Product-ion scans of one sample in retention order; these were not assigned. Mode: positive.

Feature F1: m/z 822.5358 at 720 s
"m/z","相対強度"
"227.1302","5"
"261.2195","11"
"273.1833","9"
"291.1940","33"
"335.2573","100"
"335.3002","6"
"336.2590","16"
"365.2321","84"
"366.2339","8"
"545.3693","4"
"609.4472","4"
"625.4443","68"
"626.4481","21"
"643.4537","10"

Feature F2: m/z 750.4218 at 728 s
"m/z","相対強度"
"105.0328","12"
"151.1116","10"
"163.0754","10"
"191.0692","8"
"263.1441","13"
"267.1388","8"
"281.1547","20"
"291.1365","17"
"309.1486","53"
"310.1517","11"
"327.1591","100"
"328.1584","8"
"345.1713","8"
"477.2659","7"

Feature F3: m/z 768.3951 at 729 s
"m/z","相対強度"
"105.0337","18"
"157.0645","10"
"195.1174","10"
"259.1336","9"
"263.1423","10"
"281.1535","28"
"291.1375","31"
"309.1487","100"
"310.1523","10"
"327.1573","10"
"369.1675","10"
"393.2084","12"
"431.1836","17"
"473.1922","10"

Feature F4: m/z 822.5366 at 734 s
"m/z","相対強度"
"133.1005","10"
"151.1134","10"
"253.1461","62"
"261.2231","12"
"273.1819","22"
"291.1942","25"
"335.2575","100"
"347.2231","11"
"365.2311","61"
"531.3586","14"
"625.4454","98"
"626.4515","21"
"643.4553","41"
"644.4466","11"

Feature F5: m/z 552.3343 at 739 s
"m/z","相対強度"
"105.0340","16"
"159.0811","23"
"201.0920","9"
"209.1334","8"
"215.1082","40"
"223.1482","7"
"227.1073","13"
"229.1231","7"
"241.1232","20"
"251.1811","7"
"269.1918","24"
"279.1758","22"
"297.1873","100"
"298.1888","10"

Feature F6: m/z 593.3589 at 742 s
"m/z","相対強度"
"113.0937","60"
"149.1319","64"
"163.1470","54"
"211.1083","78"
"223.1421","74"
"235.1468","100"
"241.1227","77"
"281.1580","81"
"284.2885","81"
"297.1629","64"
"299.1712","54"
"309.1508","83"
"327.1639","66"
"335.2473","72"

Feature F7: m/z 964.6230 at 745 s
"m/z","相対強度"
"163.0611","6"
"259.2057","29"
"275.2010","14"
"291.1959","10"
"313.2737","100"
"314.2775","13"
"333.2425","41"
"349.2378","16"
"507.4046","23"
"547.4376","16"
"571.4734","10"
"587.4683","8"
"589.4843","58"
"590.4866","17"

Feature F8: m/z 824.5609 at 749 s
"m/z","相対強度"
"259.2071","19"
"261.2225","13"
"275.2014","13"
"333.2449","29"
"335.2605","100"
"336.2633","11"
"349.2382","16"
"489.3589","10"
"529.3920","20"
"569.4222","14"
"593.4601","7"
"609.4540","8"
"611.4713","65"
"612.4742","15"

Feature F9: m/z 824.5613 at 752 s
"m/z","相対強度"
"259.2073","19"
"261.2221","12"
"275.2012","14"
"333.2444","27"
"335.2612","100"
"336.2633","10"
"349.2390","20"
"489.3600","13"
"529.3931","21"
"569.4242","16"
"609.4563","12"
"611.4730","100"
"612.4742","18"
"824.5583","10"

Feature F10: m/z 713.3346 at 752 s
"m/z","相対強度"
"71.0853","13"
"105.0341","29"
"159.0790","25"
"237.1251","9"
"239.1085","20"
"265.1599","11"
"275.1452","10"
"283.1687","9"
"293.1511","57"
"311.1611","100"
"312.1721","7"
"415.1869","25"
"433.1961","35"
"531.2763","10"

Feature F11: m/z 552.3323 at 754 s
"m/z","相対強度"
"105.0332","24"
"159.0804","29"
"201.0907","13"
"209.1319","10"
"215.1070","56"
"223.1475","8"
"227.1067","17"
"229.1215","9"
"241.1217","27"
"251.1777","9"
"269.1905","32"
"279.1745","30"
"297.1847","100"
"298.1870","12"

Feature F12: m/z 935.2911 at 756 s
"m/z","相対強度"
"109.1002","4"
"163.1471","4"
"175.1477","4"
"189.1620","3"
"207.1721","5"
"217.1925","6"
"247.2012","4"
"369.3150","4"
"407.3648","9"
"425.3744","40"
"426.3778","13"
"441.3700","100"
"442.3730","36"
"443.3769","5"

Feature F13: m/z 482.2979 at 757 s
"m/z","相対強度"
"133.0993","18"
"151.1114","41"
"153.0918","18"
"173.0977","28"
"193.0845","50"
"217.1204","33"
"239.1414","30"
"253.1210","27"
"267.1740","21"
"295.1672","100"
"296.1726","68"
"311.1647","28"
"313.1779","93"
"314.1842","38"

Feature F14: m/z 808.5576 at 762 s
"m/z","相対強度"
"133.0982","4"
"147.1159","5"
"241.1899","8"
"259.2044","30"
"261.2170","7"
"333.2386","30"
"335.2551","43"
"336.2596","14"
"349.2357","4"
"350.2373","6"
"593.4519","6"
"610.4493","13"
"611.4620","100"
"612.4649","23"

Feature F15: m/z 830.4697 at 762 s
"m/z","相対強度"
"105.0329","80"
"265.1587","34"
"283.1671","44"
"293.1524","55"
"311.1602","100"
"329.1717","23"
"371.1820","20"
"405.2024","13"
"415.1848","27"
"433.1908","28"
"493.2171","41"
"511.3339","20"
"693.4016","36"
"753.4163","32"

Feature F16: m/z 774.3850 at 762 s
"m/z","相対強度"
"105.0322","33"
"239.1407","6"
"263.1429","17"
"267.1350","10"
"281.1540","17"
"291.1357","33"
"309.1456","69"
"327.1560","100"
"328.1573","12"
"369.1682","10"
"413.1723","16"
"431.1806","8"
"449.1899","9"
"453.2598","8"

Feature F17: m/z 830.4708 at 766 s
"m/z","相対強度"
"265.1575","28"
"283.1671","36"
"293.1516","51"
"311.1625","100"
"329.1735","36"
"343.1893","17"
"353.1718","26"
"371.1836","46"
"431.2047","47"
"511.3383","19"
"571.3594","13"
"631.3805","60"
"632.3881","15"
"753.4163","32"

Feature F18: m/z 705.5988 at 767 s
"m/z","相対強度"
"109.1004","5"
"123.1158","5"
"137.1323","5"
"215.1783","4"
"229.1946","11"
"241.1928","6"
"247.2045","21"
"259.2047","11"
"407.3657","5"
"425.3760","60"
"426.3788","16"
"441.3715","100"
"442.3737","28"
"459.3806","7"

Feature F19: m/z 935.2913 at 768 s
"m/z","相対強度"
"109.1007","2"
"123.1161","2"
"215.1792","2"
"229.1947","6"
"241.1944","3"
"247.2051","12"
"259.2061","7"
"407.3661","2"
"425.3778","49"
"426.3811","17"
"441.3728","100"
"442.3760","34"
"443.3800","5"
"459.3823","3"

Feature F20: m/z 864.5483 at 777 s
"m/z","相対強度"
"109.1028","5"
"135.1156","9"
"151.0713","5"
"191.1060","11"
"259.1996","9"
"261.2180","13"
"333.2409","8"
"335.2547","100"
"336.2599","12"
"337.2716","9"
"569.2853","10"
"595.4667","10"
"613.4761","28"
"614.4808","9"

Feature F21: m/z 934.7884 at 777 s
"m/z","相対強度"
"135.1149","9"
"149.1323","10"
"161.1292","12"
"191.1775","13"
"203.1772","9"
"229.1933","9"
"241.1922","14"
"365.3227","9"
"383.3297","12"
"423.3548","8"
"441.3692","100"
"442.3694","19"
"459.3821","24"
"476.4017","33"

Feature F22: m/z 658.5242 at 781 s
"m/z","相対強度"
"227.1277","11"
"229.1416","20"
"269.1721","35"
"275.2004","36"
"309.2017","10"
"313.2704","100"
"349.2366","38"
"367.2424","27"
"467.3633","20"
"507.4027","46"
"547.4326","21"
"587.4575","22"
"588.4680","10"
"605.4673","28"

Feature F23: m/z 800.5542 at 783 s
"m/z","相対強度"
"229.1434","7"
"237.2191","9"
"259.2053","33"
"275.1993","22"
"311.2558","100"
"312.2607","14"
"333.2406","32"
"349.2365","28"
"465.3564","13"
"505.3853","21"
"545.4163","14"
"585.4437","12"
"587.4661","77"
"588.4592","23"

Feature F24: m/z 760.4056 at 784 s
"m/z","相対強度"
"105.0324","14"
"163.0748","9"
"263.1412","6"
"267.1373","8"
"281.1511","26"
"291.1354","14"
"299.1617","6"
"309.1472","51"
"327.1572","100"
"328.1603","11"
"345.1654","10"
"413.1718","6"
"431.1790","5"
"481.2939","4"

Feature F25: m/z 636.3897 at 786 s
"m/z","相対強度"
"124.0400","100"
"125.0457","3"
"173.0953","3"
"213.1285","2"
"225.1271","5"
"227.1467","2"
"239.1450","2"
"245.1147","3"
"267.1758","6"
"285.1791","2"
"295.1701","24"
"312.1661","4"
"313.1800","20"
"636.3903","4"

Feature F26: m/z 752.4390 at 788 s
"m/z","相対強度"
"105.0343","14"
"153.1247","5"
"163.0741","7"
"189.0901","6"
"191.0713","9"
"263.1409","7"
"267.1378","8"
"281.1514","26"
"291.1377","12"
"309.1490","47"
"327.1581","100"
"328.1625","11"
"345.1704","6"
"431.1970","5"

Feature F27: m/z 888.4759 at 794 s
"m/z","相対強度"
"105.0336","15"
"183.1742","28"
"253.1551","22"
"263.1414","20"
"281.1516","47"
"299.1626","17"
"309.1432","54"
"327.1590","33"
"369.1657","34"
"569.3427","23"
"689.3757","20"
"749.4065","52"
"853.4296","100"
"854.4395","31"

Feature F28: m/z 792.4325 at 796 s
"m/z","相対強度"
"105.0337","14"
"151.1106","14"
"163.0752","10"
"191.0699","10"
"263.1419","16"
"267.1385","10"
"281.1520","33"
"291.1352","33"
"309.1460","89"
"310.1482","9"
"327.1562","100"
"328.1605","15"
"407.2133","9"
"459.2500","8"

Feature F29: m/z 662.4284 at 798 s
"m/z","相対強度"
"153.0885","14"
"171.0799","12"
"213.1280","9"
"227.1264","11"
"237.1250","16"
"241.1221","8"
"265.1554","14"
"283.1673","27"
"293.1525","45"
"311.1630","100"
"312.1669","10"
"329.1729","24"
"371.1846","9"
"609.4495","8"

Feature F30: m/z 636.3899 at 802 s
"m/z","相対強度"
"124.0386","100"
"125.0416","5"
"173.0949","4"
"193.0850","3"
"215.1407","5"
"217.1215","5"
"225.1261","4"
"239.1762","3"
"267.1727","11"
"285.1823","3"
"295.1663","13"
"313.1769","14"
"495.3478","7"
"636.3873","3"

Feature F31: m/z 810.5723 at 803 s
"m/z","相対強度"
"133.1042","5"
"147.1159","4"
"241.1936","4"
"259.2036","19"
"261.2219","9"
"263.2327","4"
"333.2417","24"
"334.2463","5"
"335.2575","17"
"337.2703","31"
"338.2793","3"
"595.4733","12"
"613.4827","100"
"614.4841","27"

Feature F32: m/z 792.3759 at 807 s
"m/z","相対強度"
"105.0335","51"
"247.1485","8"
"265.1589","29"
"275.1422","18"
"293.1536","100"
"294.1568","11"
"311.1634","25"
"397.1785","12"
"409.2368","16"
"415.1897","93"
"416.1911","13"
"531.2778","11"
"537.2278","18"
"653.3123","18"

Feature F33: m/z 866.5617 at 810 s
"m/z","相対強度"
"121.1008","16"
"127.0389","16"
"187.0592","33"
"205.0683","30"
"259.2040","26"
"275.1979","18"
"333.2400","27"
"335.2548","100"
"336.2594","21"
"349.2347","17"
"489.3562","20"
"529.3837","21"
"611.4586","33"
"866.5547","36"

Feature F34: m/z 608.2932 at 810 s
"m/z","相対強度"
"105.0332","10"
"153.0910","8"
"173.0919","8"
"193.0848","8"
"225.1259","7"
"239.1416","9"
"253.1201","16"
"267.1706","19"
"277.1555","15"
"295.1664","47"
"296.1696","16"
"313.1745","25"
"314.1796","6"
"608.2891","100"

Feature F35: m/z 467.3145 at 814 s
"m/z","相対強度"
"213.1258","14"
"237.1250","17"
"238.1295","9"
"239.1066","7"
"239.1523","7"
"253.1183","7"
"253.1567","9"
"267.1721","54"
"268.1732","27"
"277.1581","17"
"295.1647","100"
"296.1702","26"
"313.1749","28"
"314.1750","18"

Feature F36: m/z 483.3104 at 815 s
"m/z","相対強度"
"135.1166","12"
"153.0892","14"
"153.1269","16"
"173.0934","11"
"193.0855","31"
"225.1268","10"
"239.1417","19"
"253.1236","12"
"267.1730","23"
"277.1586","12"
"295.1691","100"
"296.1709","12"
"313.1797","74"
"323.3292","47"

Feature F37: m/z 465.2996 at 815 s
"m/z","相対強度"
"153.1266","15"
"205.1950","27"
"213.1293","14"
"237.1248","15"
"267.1746","90"
"277.1572","16"
"295.1691","91"
"296.1690","18"
"313.1780","57"
"411.3607","29"
"412.3586","14"
"429.3714","100"
"430.3773","56"
"465.3033","28"

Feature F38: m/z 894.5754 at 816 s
"m/z","相対強度"
"151.0740","4"
"265.1534","6"
"275.1422","6"
"279.2302","8"
"283.1656","5"
"293.1521","66"
"294.1543","9"
"295.1681","100"
"296.1711","10"
"311.1619","37"
"353.1718","19"
"555.3826","5"
"573.3889","4"
"651.4244","4"

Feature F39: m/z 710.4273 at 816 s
"m/z","相対強度"
"105.0332","13"
"183.1731","9"
"241.1223","10"
"265.1562","17"
"283.1655","19"
"293.1526","43"
"311.1621","100"
"312.1685","11"
"329.1724","9"
"353.1702","6"
"371.1830","16"
"415.1880","8"
"493.3274","13"
"553.3500","9"

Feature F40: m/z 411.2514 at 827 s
"m/z","相対強度"
"71.0863","7"
"99.0802","3"
"141.0894","2"
"173.0957","2"
"231.1022","2"
"239.1073","6"
"267.1723","5"
"295.1682","30"
"296.1725","3"
"313.1787","100"
"314.1820","12"
"411.2560","8"

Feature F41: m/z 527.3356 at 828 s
"m/z","相対強度"
"71.0872","2"
"231.0996","4"
"239.1054","5"
"267.1706","2"
"295.1661","19"
"311.1602","3"
"313.1782","100"
"314.1797","12"

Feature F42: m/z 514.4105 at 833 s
"m/z","相対強度"
"121.0999","6"
"139.1109","4"
"167.1046","5"
"241.1421","100"
"242.1440","8"
"313.2708","37"
"314.2738","5"
"479.3691","36"
"480.3736","7"
"497.3787","4"

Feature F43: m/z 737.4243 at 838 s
"m/z","相対強度"
"105.0336","32"
"135.0786","13"
"163.0735","15"
"211.1127","13"
"263.1451","22"
"267.1398","12"
"281.1530","40"
"291.1413","57"
"309.1475","100"
"327.1574","58"
"328.1656","12"
"407.2242","11"
"431.1922","10"
"463.2774","11"

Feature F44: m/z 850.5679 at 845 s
"m/z","相対強度"
"121.1018","12"
"147.1143","9"
"159.1127","9"
"241.1888","13"
"257.1820","9"
"259.2021","44"
"261.2162","10"
"333.2388","52"
"335.2519","56"
"425.3754","24"
"593.4425","12"
"611.4603","100"
"612.4634","28"
"850.5623","14"

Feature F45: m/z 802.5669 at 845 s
"m/z","相対強度"
"105.0337","21"
"163.0744","12"
"259.2021","53"
"275.1942","19"
"291.1318","17"
"309.1439","42"
"313.2705","100"
"327.1543","48"
"333.2392","34"
"349.2301","18"
"467.3745","16"
"507.3985","36"
"589.4770","67"
"590.4816","14"

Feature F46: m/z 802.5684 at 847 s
"m/z","相対強度"
"105.0325","11"
"259.2038","43"
"275.1986","20"
"309.1459","27"
"313.2708","100"
"314.2734","11"
"327.1559","40"
"333.2397","32"
"349.2344","20"
"467.3683","30"
"507.3997","35"
"587.4606","10"
"589.4780","98"
"590.4780","23"

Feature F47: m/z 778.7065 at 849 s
"m/z","相対強度"
"109.1017","2"
"303.3039","2"
"321.3135","8"
"338.3402","100"
"339.3432","17"
"405.3471","2"
"423.3602","23"
"424.3613","4"
"441.3711","8"

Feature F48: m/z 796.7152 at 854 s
"m/z","相対強度"
"109.1006","4"
"111.1171","2"
"135.1171","3"
"205.1929","4"
"237.1867","2"
"321.3138","7"
"338.3419","100"
"338.4057","3"
"339.3459","21"
"423.3620","6"
"441.3713","26"
"442.3840","2"
"459.3846","2"

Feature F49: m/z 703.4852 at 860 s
"m/z","相対強度"
"153.0936","13"
"163.1450","22"
"171.0791","15"
"181.1596","20"
"223.1125","14"
"237.1268","22"
"265.1558","35"
"283.1645","18"
"293.1515","81"
"294.1631","30"
"311.1628","100"
"312.1660","37"
"329.1748","32"
"703.4826","20"

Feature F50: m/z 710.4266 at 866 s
"m/z","相対強度"
"105.0330","13"
"153.0905","17"
"171.0787","22"
"193.0862","9"
"237.1261","16"
"265.1577","24"
"283.1693","17"
"293.1518","64"
"311.1624","100"
"312.1646","11"
"329.1738","23"
"371.1814","17"
"415.1917","11"
"511.3421","15"

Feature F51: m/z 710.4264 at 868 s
"m/z","相対強度"
"105.0325","13"
"153.0896","18"
"171.0792","20"
"223.1113","9"
"237.1261","14"
"265.1570","25"
"283.1686","20"
"293.1523","72"
"311.1631","100"
"312.1675","12"
"329.1733","26"
"371.1845","21"
"415.1897","9"
"511.3423","18"

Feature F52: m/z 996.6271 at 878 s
"m/z","相対強度"
"127.0394","14"
"145.0483","10"
"187.0594","33"
"205.0706","81"
"259.2054","8"
"261.2201","20"
"333.2423","10"
"335.2570","100"
"336.2611","13"
"337.2714","16"
"349.1107","8"
"595.4715","13"
"613.4814","58"
"614.4891","14"

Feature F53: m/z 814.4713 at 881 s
"m/z","相対強度"
"183.1709","14"
"249.1626","11"
"267.1737","18"
"277.1579","12"
"295.1677","94"
"313.1783","41"
"355.1895","36"
"373.1949","24"
"415.2063","30"
"495.3444","14"
"555.3660","15"
"615.3832","16"
"675.4107","100"
"676.4135","15"

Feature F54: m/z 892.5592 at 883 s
"m/z","相対強度"
"265.1590","4"
"275.1408","7"
"277.1605","3"
"279.2294","4"
"283.1685","5"
"293.1530","100"
"294.1541","12"
"295.1684","66"
"296.1723","9"
"311.1638","33"
"312.1671","4"
"329.1745","3"
"353.1733","14"
"371.1806","3"

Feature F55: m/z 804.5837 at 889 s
"m/z","相対強度"
"149.1331","8"
"243.2125","8"
"261.2213","47"
"269.1740","24"
"277.2163","12"
"313.2734","100"
"314.2748","10"
"335.2574","58"
"351.2534","11"
"507.4058","73"
"508.4056","7"
"573.4832","15"
"591.4981","51"
"592.5032","14"

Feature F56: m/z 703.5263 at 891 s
"m/z","相対強度"
"109.1008","55"
"175.1462","52"
"181.1606","32"
"195.1149","32"
"209.1560","34"
"283.1695","34"
"293.1458","35"
"311.1637","77"
"482.3558","42"
"516.3414","100"
"517.3436","80"
"551.4181","37"
"552.4268","62"
"703.5255","34"

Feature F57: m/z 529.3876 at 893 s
"m/z","相対強度"
"85.0666","8"
"109.0993","22"
"131.0817","7"
"147.1183","11"
"161.1289","8"
"173.1347","8"
"195.1367","7"
"255.1397","7"
"257.1736","37"
"295.1607","7"
"311.1711","7"
"313.2748","35"
"495.4061","24"
"529.3846","100"

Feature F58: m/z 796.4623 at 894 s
"m/z","相対強度"
"105.0334","19"
"163.0751","10"
"191.0695","8"
"263.1443","14"
"267.1385","9"
"281.1528","28"
"291.1375","34"
"309.1476","81"
"310.1499","10"
"327.1594","100"
"328.1622","9"
"369.1700","6"
"431.1847","8"
"449.1942","9"

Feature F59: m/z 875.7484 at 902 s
"m/z","相対強度"
"159.1166","2"
"383.3640","4"
"393.3507","24"
"394.3591","3"
"411.3629","100"
"412.3664","16"
"429.3734","21"
"430.3751","3"
"447.3839","11"

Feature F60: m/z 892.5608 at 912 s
"m/z","相対強度"
"263.0763","5"
"265.1594","5"
"275.1409","4"
"279.2320","8"
"283.1680","7"
"293.1548","87"
"294.1571","8"
"295.1691","100"
"296.1728","12"
"311.1651","28"
"312.1668","5"
"353.1753","16"
"371.1868","5"
"555.3820","6"

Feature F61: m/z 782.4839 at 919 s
"m/z","相対強度"
"105.0340","11"
"163.0758","8"
"191.0701","6"
"263.1436","8"
"267.1370","7"
"281.1541","26"
"291.1394","15"
"299.1644","6"
"309.1495","54"
"310.1517","5"
"327.1601","100"
"328.1616","10"
"345.1706","7"
"509.3306","8"

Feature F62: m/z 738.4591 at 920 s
"m/z","相対強度"
"105.0338","20"
"159.0806","14"
"163.0749","12"
"165.0917","13"
"191.0713","12"
"265.1592","39"
"269.1538","11"
"283.1697","30"
"293.1534","61"
"311.1644","100"
"312.1663","12"
"329.1751","59"
"330.1772","9"
"587.3386","10"

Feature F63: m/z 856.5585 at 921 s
"m/z","相対強度"
"82.0291","14"
"226.0705","8"
"244.0816","32"
"259.2055","9"
"261.2219","20"
"333.2433","14"
"335.2588","100"
"336.2605","11"
"337.2729","12"
"342.2452","9"
"595.4729","14"
"613.4846","58"
"614.4879","15"
"676.4900","6"

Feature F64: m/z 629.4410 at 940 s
"m/z","相対強度"
"193.0826","8"
"201.0884","8"
"213.1248","15"
"225.1247","12"
"231.1358","9"
"239.1414","12"
"253.1177","14"
"267.1699","28"
"277.1568","41"
"285.1790","10"
"295.1657","100"
"296.1692","9"
"313.1769","67"
"411.2482","17"

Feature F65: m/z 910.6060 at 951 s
"m/z","相対強度"
"119.0504","4"
"147.0448","100"
"148.0478","7"
"221.0818","3"
"475.3073","21"
"476.3090","3"
"621.3481","4"
"729.5312","4"
"875.5743","11"
"876.5751","4"

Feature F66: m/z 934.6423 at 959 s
"m/z","相対強度"
"219.1762","19"
"415.1766","34"
"471.2397","53"
"527.3022","83"
"528.3075","17"
"581.2404","34"
"637.3019","55"
"693.3638","73"
"694.3688","22"
"731.4191","20"
"749.4302","100"
"750.4339","30"
"805.4924","19"
"934.6450","60"

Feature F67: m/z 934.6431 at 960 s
"m/z","相対強度"
"415.1763","25"
"471.2407","37"
"527.3026","61"
"528.3069","15"
"581.2429","25"
"583.3655","15"
"637.3038","42"
"693.3676","64"
"694.3696","16"
"731.4184","18"
"749.4311","100"
"750.4333","30"
"805.4918","24"
"934.6463","65"

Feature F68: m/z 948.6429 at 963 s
"m/z","相対強度"
"107.0859","26"
"125.0959","100"
"126.0997","7"
"335.2570","13"
"349.2330","2"
"529.3918","2"
"569.4268","3"
"609.4523","3"
"611.4695","2"

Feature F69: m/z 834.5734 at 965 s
"m/z","相対強度"
"127.0396","5"
"145.0512","4"
"149.1322","4"
"187.0594","6"
"205.0708","16"
"259.2065","6"
"261.2217","18"
"333.2425","9"
"335.2590","100"
"336.2614","11"
"337.2733","10"
"595.4722","12"
"613.4841","39"
"614.4862","9"

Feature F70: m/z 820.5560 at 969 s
"m/z","相対強度"
"109.1018","4"
"121.0997","4"
"173.0447","4"
"243.2085","4"
"259.2072","8"
"261.2227","16"
"333.2444","8"
"335.2585","100"
"336.2609","14"
"337.2739","10"
"595.4707","7"
"613.4841","24"
"614.4887","7"
"820.5591","14"

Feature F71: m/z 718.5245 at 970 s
"m/z","相対強度"
"119.0489","4"
"147.0440","100"
"148.0472","6"
"283.2256","13"
"475.3063","9"
"537.4500","2"
"683.4897","22"
"684.4926","5"

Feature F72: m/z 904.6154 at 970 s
"m/z","相対強度"
"95.0480","4"
"113.0597","20"
"131.0700","5"
"145.0491","4"
"179.0696","6"
"185.0790","4"
"239.0914","13"
"257.1025","100"
"258.1047","8"
"261.2224","4"
"275.1123","21"
"335.2574","26"
"337.2691","4"
"613.4824","13"

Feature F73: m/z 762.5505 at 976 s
"m/z","相対強度"
"95.0863","3"
"150.0768","4"
"243.2108","4"
"259.2058","8"
"261.2213","17"
"333.2408","9"
"335.2581","100"
"336.2598","14"
"337.2726","9"
"467.2990","3"
"595.4720","11"
"613.4855","30"
"614.4872","8"
"762.5540","9"

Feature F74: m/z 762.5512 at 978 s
"m/z","相対強度"
"121.1013","3"
"147.1150","3"
"150.0753","4"
"243.2127","4"
"259.2064","8"
"261.2200","16"
"333.2425","8"
"335.2586","100"
"336.2607","13"
"337.2736","11"
"595.4709","11"
"613.4821","28"
"614.4872","6"
"762.5565","8"

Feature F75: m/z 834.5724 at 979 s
"m/z","相対強度"
"85.0284","6"
"97.0283","9"
"109.0283","7"
"127.0391","16"
"145.0494","4"
"187.0594","33"
"205.0710","100"
"206.0733","6"
"293.1548","5"
"295.1674","10"
"296.1729","8"
"311.1647","6"
"335.2589","16"
"613.4839","11"

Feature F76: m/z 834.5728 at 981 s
"m/z","相対強度"
"127.0388","9"
"145.0493","7"
"187.0604","18"
"205.0710","26"
"259.2061","9"
"261.2202","18"
"333.2406","9"
"335.2577","100"
"336.2611","12"
"337.2731","10"
"595.4691","13"
"613.4821","36"
"614.4863","9"
"834.5753","21"

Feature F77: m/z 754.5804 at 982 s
"m/z","相対強度"
"171.1363","14"
"225.1874","10"
"241.1777","12"
"313.2020","71"
"315.2154","34"
"316.2218","9"
"337.2738","100"
"338.2810","10"
"457.3134","31"
"575.4277","43"
"577.4490","29"
"578.4538","8"
"683.5273","8"
"719.5499","30"

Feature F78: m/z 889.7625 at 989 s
"m/z","相対強度"
"165.0909","9"
"189.1643","4"
"207.1734","10"
"407.3611","3"
"425.3758","8"
"429.3716","100"
"430.3742","19"
"443.3854","8"

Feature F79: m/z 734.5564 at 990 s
"m/z","相対強度"
"99.0795","6"
"171.1373","8"
"225.1839","46"
"243.1944","22"
"249.1841","20"
"261.2219","10"
"267.1955","45"
"269.1726","7"
"433.3287","76"
"434.3343","12"
"439.3052","100"
"440.3080","14"
"601.4458","54"
"602.4500","13"

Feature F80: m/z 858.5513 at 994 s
"m/z","相対強度"
"275.1434","4"
"277.1599","4"
"277.2160","9"
"283.1747","3"
"293.1530","62"
"294.1537","5"
"295.1682","100"
"296.1701","13"
"311.1627","30"
"312.1664","5"
"329.1722","4"
"353.1730","18"
"354.1755","3"
"649.4048","3"

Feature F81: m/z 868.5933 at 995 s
"m/z","相対強度"
"112.0751","8"
"130.0859","3"
"166.0871","8"
"175.1314","2"
"256.1169","100"
"257.1233","8"
"261.2214","2"
"335.2560","6"
"451.3574","2"
"791.5707","2"
"868.5957","43"

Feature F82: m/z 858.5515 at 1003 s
"m/z","相対強度"
"175.1100","4"
"275.1398","4"
"277.1565","4"
"277.2144","8"
"283.1666","6"
"293.1525","72"
"294.1552","8"
"295.1688","100"
"296.1712","10"
"311.1625","41"
"312.1650","4"
"329.1733","4"
"353.1714","20"
"649.4063","4"

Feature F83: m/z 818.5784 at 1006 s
"m/z","相対強度"
"95.0844","3"
"109.1010","3"
"161.1312","4"
"241.1919","4"
"243.2098","4"
"259.2006","8"
"261.2186","15"
"333.2380","10"
"335.2567","100"
"336.2585","9"
"337.2723","9"
"595.4724","9"
"613.4799","31"
"614.4777","7"

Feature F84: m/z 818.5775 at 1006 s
"m/z","相対強度"
"121.1039","4"
"135.1184","4"
"163.1443","4"
"173.1309","4"
"243.2115","8"
"259.2049","7"
"261.2200","14"
"333.2413","9"
"335.2571","100"
"336.2602","13"
"337.2726","12"
"595.4736","13"
"613.4772","31"
"614.4842","10"

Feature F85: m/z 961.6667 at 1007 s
"m/z","相対強度"
"163.0592","13"
"243.2092","7"
"261.2200","44"
"262.2229","16"
"335.2561","100"
"336.2599","40"
"341.3033","97"
"342.3069","40"
"431.3506","14"
"601.5172","23"
"602.5189","25"
"619.5256","35"
"620.5298","40"
"621.5375","6"

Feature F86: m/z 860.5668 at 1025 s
"m/z","相対強度"
"265.1582","3"
"277.1559","4"
"279.2309","8"
"283.1654","4"
"293.1517","57"
"294.1561","8"
"295.1673","100"
"296.1708","13"
"311.1625","37"
"312.1654","4"
"329.1730","3"
"353.1723","17"
"555.3808","6"
"651.4192","5"

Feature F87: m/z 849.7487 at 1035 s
"m/z","相対強度"
"109.1000","6"
"177.1626","33"
"189.1622","13"
"191.1785","11"
"195.1724","10"
"203.1778","14"
"217.1940","7"
"219.2091","4"
"231.2088","6"
"257.2236","5"
"407.3651","65"
"408.3676","13"
"425.3752","100"
"426.3778","22"

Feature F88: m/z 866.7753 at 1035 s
"m/z","相対強度"
"109.1005","2"
"177.1620","15"
"189.1612","5"
"191.1792","5"
"195.1735","9"
"203.1779","5"
"217.1931","3"
"231.2101","2"
"407.3638","37"
"408.3681","8"
"425.3750","100"
"426.3791","20"
"442.3995","14"
"443.4015","3"

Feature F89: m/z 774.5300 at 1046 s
"m/z","相対強度"
"149.0959","9"
"267.1725","4"
"277.1582","3"
"285.1835","3"
"295.1679","14"
"313.1790","100"
"314.1825","11"
"573.3961","2"

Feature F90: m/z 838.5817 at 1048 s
"m/z","相対強度"
"193.0862","11"
"237.1268","8"
"265.1591","22"
"277.2155","8"
"283.1689","14"
"293.1549","79"
"294.1542","10"
"295.1702","53"
"311.1643","100"
"312.1682","10"
"329.1745","36"
"353.1757","11"
"409.2396","9"
"427.2500","26"

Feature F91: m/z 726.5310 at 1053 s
"m/z","相対強度"
"211.1119","2"
"225.1273","3"
"250.1418","4"
"255.1377","2"
"267.1740","10"
"277.1583","4"
"285.1842","4"
"294.1349","7"
"295.1689","28"
"296.1714","3"
"312.1448","3"
"313.1800","100"
"314.1841","13"
"575.4075","3"

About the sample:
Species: Euphorbia cyparissias
Mass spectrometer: Maxis II q-TOF
Preparation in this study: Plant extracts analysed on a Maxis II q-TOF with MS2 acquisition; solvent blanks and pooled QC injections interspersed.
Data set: Various plant parts
